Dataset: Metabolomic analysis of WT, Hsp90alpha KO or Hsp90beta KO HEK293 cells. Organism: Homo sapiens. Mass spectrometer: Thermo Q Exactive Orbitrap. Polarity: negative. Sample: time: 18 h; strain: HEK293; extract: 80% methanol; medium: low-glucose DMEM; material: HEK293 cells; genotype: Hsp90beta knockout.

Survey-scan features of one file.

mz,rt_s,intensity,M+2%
112.052,1180,7.4e5,-
196.073,1180,7.2e5,-
191.094,1180,7.0e5,-
152.083,1180,6.1e5,-
81.046,1180,5.8e5,-
220.084,1180,5.6e5,-
142.051,1180,5.5e5,-
148.052,1181,7.6e6,2
132.057,1181,5.5e6,4
163.063,1181,4.4e6,-
130.041,1181,4.1e6,5
175.062,1181,3.3e6,-
166.062,1181,3.0e6,-
118.041,1181,2.9e6,-
138.067,1181,2.9e6,-
135.020,1181,2.9e6,6
178.062,1181,2.6e6,-
162.067,1181,2.6e6,-
133.052,1181,2.4e6,-
189.078,1181,2.3e6,-
159.068,1181,2.3e6,-
177.078,1181,2.1e6,-
147.068,1181,2.0e6,-
151.051,1181,1.7e6,15
171.068,1181,1.7e6,-
187.062,1181,1.7e6,-
205.073,1181,1.6e6,-
180.078,1181,1.4e6,-
98.036,1181,1.3e6,-
144.057,1181,1.3e6,-
107.036,1181,1.2e6,-
173.047,1181,1.1e6,-
112.999,1181,1.1e6,-
192.078,1181,1.1e6,-
151.062,1181,1.1e6,-
121.052,1181,1.0e6,-
201.078,1181,9.4e5,-
111.056,1181,9.2e5,-
79.030,1181,8.8e5,-
167.057,1181,8.6e5,-
168.078,1181,8.5e5,-
216.089,1181,8.3e5,-
161.083,1181,7.9e5,-
190.062,1181,7.8e5,-
219.089,1181,7.4e5,-
198.078,1181,7.3e5,-
153.067,1181,7.2e5,-
188.058,1181,6.5e5,-
80.025,1181,6.3e5,-
204.089,1181,6.3e5,-
232.084,1181,6.2e5,-
142.041,1181,5.8e5,-
228.089,1181,5.6e5,-
85.004,1182,8.6e6,-
157.052,1182,1.9e6,-
202.073,1182,1.3e6,-
134.072,1182,1.2e6,-
186.078,1182,1.0e6,-
173.083,1182,9.8e5,-
146.072,1182,9.4e5,-
190.073,1182,8.6e5,-
172.063,1182,8.3e5,-
174.067,1182,7.9e5,-
214.073,1182,7.5e5,-
164.083,1182,7.2e5,-
217.073,1182,6.6e5,-
203.094,1182,6.2e5,-
103.015,1183,4.4e6,-
112.986,1183,6.9e5,-
